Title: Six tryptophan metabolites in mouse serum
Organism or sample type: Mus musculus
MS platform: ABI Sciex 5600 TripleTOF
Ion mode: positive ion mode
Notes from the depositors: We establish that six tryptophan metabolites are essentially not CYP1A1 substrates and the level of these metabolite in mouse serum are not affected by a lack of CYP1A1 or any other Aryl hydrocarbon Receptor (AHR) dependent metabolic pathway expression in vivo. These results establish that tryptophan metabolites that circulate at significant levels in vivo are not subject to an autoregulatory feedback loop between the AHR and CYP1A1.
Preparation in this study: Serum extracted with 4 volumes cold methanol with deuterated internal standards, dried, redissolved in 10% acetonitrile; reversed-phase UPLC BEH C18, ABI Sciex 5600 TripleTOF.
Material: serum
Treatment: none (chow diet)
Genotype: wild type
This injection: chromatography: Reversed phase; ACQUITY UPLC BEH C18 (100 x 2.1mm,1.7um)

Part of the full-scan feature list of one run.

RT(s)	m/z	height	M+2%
430	516.8280	3.3e2	-
430	538.8081	3.2e2	-
430	830.4737	2.7e2	-
430	143.9580	1.2e2	-
430	55.0054	9.9e1	-
430	108.0800	9.6e1	-
430	55.9338	9.4e1	-
433	109.1003	1.2e3	-
433	167.1041	1.0e3	-
433	117.9340	1.9e2	-
435	436.1600	1.1e3	-
435	539.3064	6.3e2	-
435	618.7076	2.4e2	-
435	96.9603	2.2e2	-
435	155.1061	2.0e2	-
435	886.5071	1.8e2	-
435	488.3027	1.6e2	-
435	97.9680	9.6e1	-
438	753.9365	7.4e2	-
438	809.9721	7.0e2	-
438	942.0386	4.0e2	-
438	810.4663	3.2e2	-
438	768.9410	3.1e2	-
438	824.4721	3.0e2	-
438	713.4063	3.0e2	-
438	838.4709	2.1e2	-
438	732.9132	1.8e2	-
438	163.0750	1.6e2	-
438	253.1417	9.8e1	-
440	465.2655	1.3e3	-
440	199.1296	9.7e2	-
440	235.0930	6.9e2	-
440	594.3415	4.3e2	-
440	177.0887	3.3e2	-
440	297.1294	2.8e2	-
443	269.1347	8.0e2	-
443	130.9656	6.0e2	-
443	239.0883	3.5e2	-
443	899.5206	2.9e2	-
443	193.0827	1.6e2	-
446	809.4661	7.3e2	-
446	865.0045	6.1e2	-
446	649.8740	5.1e2	-
446	837.4848	2.5e2	-
446	562.3486	2.4e2	-
446	627.8883	2.3e2	-
446	936.0428	1.7e2	-
448	920.5335	5.7e2	-
448	705.4081	5.1e2	-
448	769.4428	3.7e2	-
448	803.8186	3.6e2	-
448	729.7661	3.2e2	-
448	880.5063	2.6e2	-
448	887.5153	2.0e2	-
448	83.9966	1.7e2	-
451	608.2465	5.1e2	-
453	976.5767	9.0e2	-
453	941.5405	7.5e2	-
453	760.9464	7.3e2	-
453	863.4943	5.6e2	-
453	816.4813	4.9e2	-
453	636.3996	4.8e2	-
453	900.5187	4.5e2	-
453	599.3745	3.7e2	-
453	878.5407	2.5e2	-
453	765.9671	2.4e2	-
456	872.0109	1.1e3	-
456	253.1044	6.8e2	-
456	991.0732	5.7e2	-
456	714.4411	5.4e2	-
456	878.2040	5.0e2	-
456	969.5746	3.5e2	-
459	289.0577	5.6e2	-
459	111.0796	4.3e2	-
459	794.4890	2.5e2	-
461	641.4053	8.9e2	-
461	974.5547	6.4e2	-
461	873.0160	6.3e2	-
461	715.4423	4.2e2	-
461	752.0992	3.9e2	-
461	189.0874	3.3e2	-
461	567.0228	2.0e2	-
464	197.1161	9.4e2	-
464	927.5431	6.6e2	-
464	229.1412	3.1e2	-
466	391.2815	6.4e2	-
466	821.5026	5.2e2	-
466	880.5244	5.0e2	-
466	259.1534	4.9e2	-
466	858.8600	3.9e2	-
466	752.1331	2.5e2	-
466	236.1668	2.1e2	-
469	435.2544	1.0e3	-
469	158.9607	9.4e2	-
469	983.0825	4.3e2	-
469	915.5419	3.8e2	-
469	807.4862	3.7e2	-
469	890.5313	3.2e2	-
469	880.7922	3.2e2	-
469	920.5446	2.6e2	-
